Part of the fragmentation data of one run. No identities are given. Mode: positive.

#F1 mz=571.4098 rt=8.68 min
81.031 | 178
115.111 | 743
117.091 | 624
173.153 | 1000
175.132 | 323
185.135 | 235
214.154 | 281
231.195 | 372
233.174 | 293
243.175 | 171
289.237 | 121
347.280 | 122
371.240 | 109
429.283 | 127

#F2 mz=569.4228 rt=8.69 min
81.032 | 83
115.112 | 563
117.091 | 536
173.154 | 1000
174.159 | 105
175.134 | 245
176.136 | 84
185.133 | 110
214.157 | 120
231.194 | 355
233.175 | 220
291.217 | 144
347.280 | 76
369.262 | 75

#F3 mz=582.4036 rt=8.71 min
81.029 | 157
85.065 | 111
115.110 | 232
117.097 | 114
147.038 | 117
151.146 | 139
173.153 | 165
174.161 | 111
175.138 | 116
211.135 | 119
211.166 | 116
233.161 | 113
563.374 | 119
582.400 | 1000

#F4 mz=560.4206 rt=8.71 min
99.078 | 99
101.096 | 91
115.111 | 1000
117.090 | 931
118.094 | 94
173.153 | 866
175.130 | 534
231.196 | 214
233.176 | 614
234.175 | 91
291.214 | 174
292.216 | 76
367.272 | 79
407.304 | 77

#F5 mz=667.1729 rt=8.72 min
121.095 | 401
137.105 | 548
149.043 | 695
233.181 | 635
261.168 | 437
337.034 | 401
359.032 | 1000
429.094 | 771
430.097 | 497
431.098 | 554
615.533 | 426
665.362 | 543
665.476 | 559
665.518 | 604

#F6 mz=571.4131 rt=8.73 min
115.111 | 782
117.090 | 534
173.155 | 1000
175.132 | 158
185.136 | 158
214.152 | 181
231.202 | 125
233.172 | 264
243.176 | 169
282.276 | 115
295.190 | 151
317.173 | 607
445.320 | 119
569.428 | 185

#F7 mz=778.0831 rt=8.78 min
117.089 | 297
233.174 | 125
291.209 | 80
295.944 | 91
338.934 | 82
353.173 | 91
449.973 | 141
541.960 | 120
561.978 | 121
693.989 | 1000
694.999 | 117
736.036 | 406
737.506 | 111
778.083 | 409

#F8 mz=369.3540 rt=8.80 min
113.134 | 776
124.083 | 753
125.089 | 753
151.109 | 584
173.131 | 629
175.142 | 562
181.114 | 629
185.153 | 674
193.195 | 686
203.174 | 1000
205.196 | 607
217.189 | 888
225.116 | 674
355.067 | 888

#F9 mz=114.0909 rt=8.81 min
95.085 | 145
114.090 | 1000

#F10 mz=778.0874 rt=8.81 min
176.138 | 92
183.109 | 76
215.129 | 98
236.961 | 76
295.265 | 74
409.952 | 84
429.953 | 176
439.994 | 70
449.946 | 216
561.970 | 198
693.987 | 1000
694.994 | 251
736.039 | 274
778.084 | 355

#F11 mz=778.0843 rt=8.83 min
145.089 | 84
157.126 | 83
175.135 | 134
203.127 | 95
227.197 | 91
245.008 | 118
297.931 | 225
449.969 | 92
541.968 | 107
561.967 | 252
693.993 | 1000
694.994 | 226
736.026 | 311
778.074 | 429

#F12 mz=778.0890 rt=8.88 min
101.094 | 176
124.087 | 125
167.104 | 152
225.929 | 140
235.977 | 140
274.983 | 122
339.948 | 177
411.353 | 122
429.951 | 189
693.992 | 1000
694.991 | 291
736.035 | 440
775.582 | 152
778.080 | 710

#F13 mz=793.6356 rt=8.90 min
103.100 | 99
117.091 | 730
145.122 | 318
175.133 | 1000
217.181 | 82
233.174 | 628
234.183 | 109
247.131 | 91
273.203 | 91
291.225 | 106
309.228 | 84
349.261 | 147
407.301 | 114
465.350 | 99

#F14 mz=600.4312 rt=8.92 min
101.094 | 150
115.075 | 180
115.112 | 781
117.091 | 586
159.138 | 117
173.153 | 1000
174.160 | 108
175.133 | 545
231.197 | 241
233.173 | 273
243.177 | 129
291.220 | 108
347.280 | 91
349.254 | 113

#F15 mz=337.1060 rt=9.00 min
119.051 | 165
125.099 | 289
178.113 | 108
199.190 | 242
209.137 | 106
263.196 | 115
275.196 | 127
279.150 | 132
299.208 | 96
320.179 | 148
321.292 | 146
335.218 | 118
335.336 | 115
337.107 | 1000

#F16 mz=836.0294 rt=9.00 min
117.092 | 253
173.151 | 533
174.151 | 181
231.195 | 375
233.172 | 220
243.145 | 146
309.173 | 150
311.268 | 146
451.963 | 148
675.980 | 165
807.996 | 556
809.002 | 154
833.565 | 177
836.027 | 1000

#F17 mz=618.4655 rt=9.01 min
101.095 | 82
115.075 | 66
115.112 | 854
117.090 | 1000
173.153 | 947
174.155 | 91
175.131 | 740
176.135 | 107
231.197 | 180
233.174 | 646
234.183 | 97
291.213 | 269
349.257 | 145
540.009 | 70

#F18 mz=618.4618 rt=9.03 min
101.096 | 71
115.075 | 121
115.112 | 687
117.091 | 1000
173.152 | 858
174.156 | 100
175.133 | 790
176.136 | 92
231.195 | 143
233.175 | 544
234.176 | 69
291.217 | 251
349.261 | 116
407.300 | 79

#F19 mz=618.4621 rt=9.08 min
101.095 | 110
115.076 | 99
115.111 | 608
117.091 | 718
173.153 | 1000
174.157 | 138
175.133 | 852
176.136 | 85
231.197 | 129
233.175 | 563
291.215 | 259
349.259 | 158
350.263 | 65
407.295 | 65

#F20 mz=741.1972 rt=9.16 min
117.090 | 171
175.133 | 263
197.159 | 159
239.093 | 178
281.049 | 350
285.005 | 286
299.065 | 1000
301.056 | 292
356.066 | 170
359.023 | 189
360.028 | 187
429.089 | 210
503.104 | 526
737.596 | 159

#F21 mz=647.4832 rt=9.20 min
101.095 | 61
115.075 | 134
115.112 | 488
117.091 | 1000
173.153 | 902
174.157 | 83
175.132 | 764
176.137 | 83
231.192 | 152
233.173 | 453
234.177 | 66
291.213 | 188
349.257 | 115
407.301 | 72

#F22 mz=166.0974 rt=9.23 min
124.091 | 221
125.087 | 219
166.100 | 1000

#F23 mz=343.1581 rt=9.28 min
93.067 | 120
99.043 | 177
105.032 | 177
131.081 | 103
135.121 | 223
163.077 | 1000
191.101 | 130
253.176 | 111
267.154 | 128
290.220 | 99
324.223 | 122
325.185 | 99
341.223 | 134
341.270 | 107

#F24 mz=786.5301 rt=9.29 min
123.090 | 82
124.087 | 1000
125.088 | 226
215.159 | 73
383.136 | 78
439.206 | 73
495.263 | 260
551.337 | 93
607.385 | 114
608.404 | 93
663.452 | 659
664.459 | 235
665.457 | 72
786.540 | 182

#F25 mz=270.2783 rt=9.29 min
111.116 | 209
142.120 | 165
163.107 | 87
163.155 | 232
211.206 | 79
235.174 | 142
243.097 | 217
245.205 | 213
270.276 | 1000

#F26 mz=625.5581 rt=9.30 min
97.068 | 108
133.103 | 116
203.117 | 123
245.937 | 106
271.174 | 207
287.958 | 101
368.270 | 103
371.337 | 476
389.342 | 743
390.343 | 123
622.028 | 1000
623.032 | 770
624.024 | 195
625.563 | 698

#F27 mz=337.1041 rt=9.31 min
97.100 | 107
181.120 | 100
195.121 | 105
209.149 | 98
218.047 | 88
275.285 | 88
281.185 | 85
293.285 | 105
297.273 | 91
303.309 | 81
335.182 | 103
335.237 | 164
335.283 | 147
337.099 | 1000

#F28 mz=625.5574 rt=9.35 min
163.074 | 89
245.193 | 127
271.173 | 93
332.963 | 95
371.336 | 269
372.337 | 111
389.346 | 284
390.351 | 287
415.000 | 91
606.607 | 113
622.031 | 883
623.035 | 535
624.036 | 158
625.561 | 1000

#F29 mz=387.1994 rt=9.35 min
123.080 | 89
139.108 | 76
206.093 | 83
223.059 | 112
223.131 | 108
251.135 | 119
251.163 | 138
283.155 | 102
309.139 | 93
341.175 | 74
341.193 | 106
342.195 | 108
371.247 | 110
387.199 | 1000

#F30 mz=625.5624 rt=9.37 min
186.165 | 97
233.174 | 135
271.169 | 399
361.310 | 185
371.330 | 437
372.335 | 147
389.345 | 1000
393.960 | 101
476.994 | 97
477.986 | 128
478.985 | 149
622.028 | 991
623.031 | 810
625.564 | 928

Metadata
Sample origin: Homo sapiens
Mass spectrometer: maXis
Study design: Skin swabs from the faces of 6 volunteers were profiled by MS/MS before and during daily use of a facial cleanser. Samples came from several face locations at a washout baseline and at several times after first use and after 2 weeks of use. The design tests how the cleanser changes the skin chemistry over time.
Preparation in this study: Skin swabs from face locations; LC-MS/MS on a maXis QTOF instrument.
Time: day 1, 8 hours after first use
Treatment: Colgate facial cleanser
Material: facial skin swab
Project: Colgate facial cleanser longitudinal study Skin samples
